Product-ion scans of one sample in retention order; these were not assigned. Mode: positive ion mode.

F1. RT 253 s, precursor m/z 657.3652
abundant: 657.3658.

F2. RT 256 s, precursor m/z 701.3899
abundant: 701.3927.

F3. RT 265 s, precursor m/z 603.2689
abundant: 227.0570, 245.0681, 263.0779, 415.1625, 416.1652. less abundant: 228.0613, 246.0722, 417.1629. low abundance: 209.0511, 281.0902.

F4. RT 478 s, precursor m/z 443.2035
abundant: 443.2035. less abundant: 111.0472, 142.9392. low abundance: 363.2453, 437.1985.

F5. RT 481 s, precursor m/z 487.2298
abundant: 487.2295. less abundant: 142.9384, 365.1394, 367.2780, 401.1631, 402.1721, 419.1753, 437.1929. low abundance: 383.1556, 384.1541.

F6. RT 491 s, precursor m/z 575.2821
abundant: 575.2820. less abundant: 455.3353. low abundance: 456.3290, 495.3249.

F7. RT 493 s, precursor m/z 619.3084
abundant: 619.3094. less abundant: 499.3625. low abundance: 239.0835, 265.1017, 500.3597, 539.3493, 540.3541.

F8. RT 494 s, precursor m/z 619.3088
abundant: 619.3089. less abundant: 499.3609. low abundance: 133.0890, 142.9394, 239.0896, 500.3599, 539.3552, 617.2931.

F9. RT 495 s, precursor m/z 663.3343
abundant: 663.3338. low abundance: 543.3865, 544.3857, 561.4083, 562.3952, 583.3813.

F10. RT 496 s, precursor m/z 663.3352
abundant: 663.3359. less abundant: 543.3834. low abundance: 133.0840, 177.1108, 239.0899, 544.3852, 561.3961, 562.3979, 563.3975, 583.3710.

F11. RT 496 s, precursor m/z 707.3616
abundant: 707.3607. low abundance: 587.4070, 588.4174, 605.4161, 606.4242, 607.4261, 608.4271.

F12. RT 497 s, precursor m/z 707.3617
abundant: 707.3611. low abundance: 587.4106, 605.4266, 606.4268, 607.4268, 608.4294.

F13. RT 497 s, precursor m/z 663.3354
abundant: 663.3338. less abundant: 543.3837. low abundance: 133.0844.

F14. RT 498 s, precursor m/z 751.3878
abundant: 751.3877. low abundance: 631.4359, 650.4503, 651.4534.

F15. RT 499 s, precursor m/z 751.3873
abundant: 751.3863. low abundance: 631.4338, 649.4454, 650.4547, 651.4532.

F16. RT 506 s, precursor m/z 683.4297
abundant: 683.4315. low abundance: 605.4187.

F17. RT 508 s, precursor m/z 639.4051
abundant: 639.4071.

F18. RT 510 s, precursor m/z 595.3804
abundant: 595.3810.

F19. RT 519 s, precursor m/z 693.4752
abundant: 693.4738.

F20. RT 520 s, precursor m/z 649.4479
abundant: 649.4477.

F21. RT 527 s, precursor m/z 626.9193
abundant: 133.0845, 144.0779, 166.0876, 177.1117, 221.1337, 333.1906, 377.2122. less abundant: 232.1296, 399.2601.

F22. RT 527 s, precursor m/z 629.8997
abundant: 629.8969. less abundant: 133.0859, 166.0882, 177.1145, 210.1162, 333.1800.

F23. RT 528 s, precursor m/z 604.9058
abundant: 102.0688, 133.0874, 144.0769, 166.0873, 177.1104, 221.1414, 333.1867, 375.1940, 377.2123, 463.2462.

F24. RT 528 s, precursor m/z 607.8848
abundant: 607.8842. less abundant: 144.0746, 166.0869, 177.1109, 333.1868, 605.4146.

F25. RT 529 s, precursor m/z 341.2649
abundant: 341.2634. less abundant: 106.0883. low abundance: 283.2589, 326.2984.

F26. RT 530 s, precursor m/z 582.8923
abundant: 133.0856, 144.0771, 166.0892, 177.1096, 188.1022, 333.1865, 377.2095, 435.2234, 443.2947, 463.2477.

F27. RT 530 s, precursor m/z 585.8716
abundant: 585.8691. less abundant: 133.0887, 144.0763, 166.0873. low abundance: 177.1125, 178.1176, 188.1045, 333.1831.

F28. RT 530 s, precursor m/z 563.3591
abundant: 563.3562. less abundant: 133.0862, 144.0759, 166.0871, 177.1125, 377.2152, 561.3984. low abundance: 188.1055, 333.1887, 560.8526.

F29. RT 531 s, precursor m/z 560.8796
abundant: 133.0867, 144.0751, 166.0914, 177.1120, 289.1589, 333.1906, 377.2133. less abundant: 124.0799, 399.2789, 419.2169.

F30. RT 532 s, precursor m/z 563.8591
abundant: 563.8569. less abundant: 133.0859, 561.3956. low abundance: 177.1118, 188.1015, 333.1874, 377.2201, 419.2169, 427.2145, 560.8510.

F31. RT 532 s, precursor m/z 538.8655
abundant: 133.0872, 144.0767, 166.0895, 177.1115, 188.1019, 221.1350, 289.1575, 333.1894, 377.2119, 419.2211.

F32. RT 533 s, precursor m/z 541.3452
abundant: 541.3444. less abundant: 144.0785, 177.1113. low abundance: 133.0864, 166.0897, 289.1616, 333.1894, 375.1971, 377.2091, 538.8283.

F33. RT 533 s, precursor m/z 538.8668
abundant: 133.0870, 144.0784, 166.0890, 177.1115, 188.1019, 221.1379, 289.1597, 333.1849, 377.2140, 525.2875.

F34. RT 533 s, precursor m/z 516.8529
abundant: 133.0874, 144.0768, 166.0893, 177.1115, 333.1866, 377.2130. less abundant: 124.0840, 210.1157, 289.1588, 419.2285.

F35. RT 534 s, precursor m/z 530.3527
abundant: 133.0864, 166.0894, 177.1098, 289.1606, 333.1841, 377.2122.

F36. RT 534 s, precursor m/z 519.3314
abundant: 519.3309. less abundant: 133.0858, 377.2130. low abundance: 144.0766, 162.9920, 177.1106, 188.1013, 289.1572, 333.1846, 517.3714.

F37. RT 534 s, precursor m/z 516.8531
abundant: 124.0811, 133.0868, 144.0765, 166.0903, 177.1116, 188.1021, 289.1632, 333.1861, 377.2126. less abundant: 221.1380.

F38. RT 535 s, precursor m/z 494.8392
abundant: 133.0860, 144.0768, 166.0907, 177.1118, 289.1583, 298.0327, 333.1867, 377.2137, 421.2340. less abundant: 413.2851.

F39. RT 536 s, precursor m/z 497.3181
abundant: 497.3168. less abundant: 133.0860, 144.0766, 177.1102, 298.0313, 333.1866. low abundance: 377.2130, 481.2539, 494.3089, 494.8120.

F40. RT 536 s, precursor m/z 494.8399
abundant: 133.0864, 144.0765, 177.1115, 221.1366, 289.1601, 298.0341, 333.1877, 377.2136. less abundant: 124.0800, 375.1981.

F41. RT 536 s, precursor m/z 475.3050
abundant: 475.3032. less abundant: 133.0853, 166.0903, 177.1102, 473.3394. low abundance: 144.0760, 188.1010, 333.1868, 421.2396, 472.3039.

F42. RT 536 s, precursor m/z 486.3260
abundant: 133.0855, 144.0777, 166.0879, 177.1104, 289.1621, 311.2881, 333.1854, 399.2654, 419.2206.

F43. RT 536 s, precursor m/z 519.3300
abundant: 519.3289. less abundant: 133.0845, 144.0750, 160.9724, 162.9900, 177.1107, 178.9822, 359.2086, 517.3718.

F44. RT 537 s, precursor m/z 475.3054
abundant: 475.3034. less abundant: 133.0874, 177.1121. low abundance: 144.0766, 221.1358, 289.1588, 333.1865, 375.1979, 377.2118, 472.7949.

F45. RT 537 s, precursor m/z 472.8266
abundant: 133.0857, 144.0762, 177.1118, 221.1375, 289.1646, 333.1847, 377.2115, 421.2409, 463.2473. less abundant: 375.1972.

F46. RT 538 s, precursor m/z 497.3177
abundant: 497.3145. less abundant: 133.0874, 144.0785, 377.2053, 427.2073, 481.2543, 494.8094.

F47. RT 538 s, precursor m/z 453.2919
abundant: 453.2920. less abundant: 133.0888, 177.1117, 333.1862. low abundance: 144.0774, 189.0442, 377.2127, 437.2348, 450.2830, 450.7825.

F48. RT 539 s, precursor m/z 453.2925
abundant: 453.2904. less abundant: 133.0883, 144.0751, 289.1612, 333.1865, 450.2859. low abundance: 177.1122, 377.2170, 437.2292, 450.7875.

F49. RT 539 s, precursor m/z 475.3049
abundant: 475.3055. less abundant: 333.1819, 473.3446. low abundance: 133.0871, 144.0786, 166.0878, 177.1124, 289.1630, 375.2097, 421.2411.

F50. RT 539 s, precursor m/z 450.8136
abundant: 133.0852, 144.0782, 177.1114, 221.1405, 289.1612, 333.1841, 377.2164, 428.2665, 437.2379, 438.2448.

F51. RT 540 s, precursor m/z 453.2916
abundant: 453.2892.

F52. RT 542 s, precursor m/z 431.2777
abundant: 311.2925, 312.2963, 431.2798. less abundant: 313.3014, 428.7724.

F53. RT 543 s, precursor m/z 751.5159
abundant: 751.5168.

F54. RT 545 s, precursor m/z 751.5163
abundant: 751.5157.

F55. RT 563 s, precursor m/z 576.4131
abundant: 575.4103, 576.4122.

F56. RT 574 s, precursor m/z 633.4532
abundant: 633.4528. less abundant: 283.2501.

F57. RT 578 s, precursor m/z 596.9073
abundant: 133.0876, 144.0761, 166.0919, 177.1114, 221.1395, 333.1826, 377.2101, 421.2431. less abundant: 413.2726, 569.3066.

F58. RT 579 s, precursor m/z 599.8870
abundant: 599.8875. less abundant: 133.0878, 166.0892, 177.1112, 333.1806, 597.3766.

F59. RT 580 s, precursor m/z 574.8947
abundant: 133.0868, 144.0777, 155.0992, 166.0896, 177.1109, 188.1004, 221.1371, 331.1685, 333.1835, 572.3757.

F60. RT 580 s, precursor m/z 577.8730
abundant: 577.8710. less abundant: 133.0864, 144.0757, 575.3884. low abundance: 166.0876, 177.1097, 188.1019.

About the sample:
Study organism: Homo sapiens
Instrument: maXis
Preparation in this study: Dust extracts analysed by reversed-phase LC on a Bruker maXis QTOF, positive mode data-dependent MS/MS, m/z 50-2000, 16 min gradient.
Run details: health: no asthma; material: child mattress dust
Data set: Mattress Dust
Accession: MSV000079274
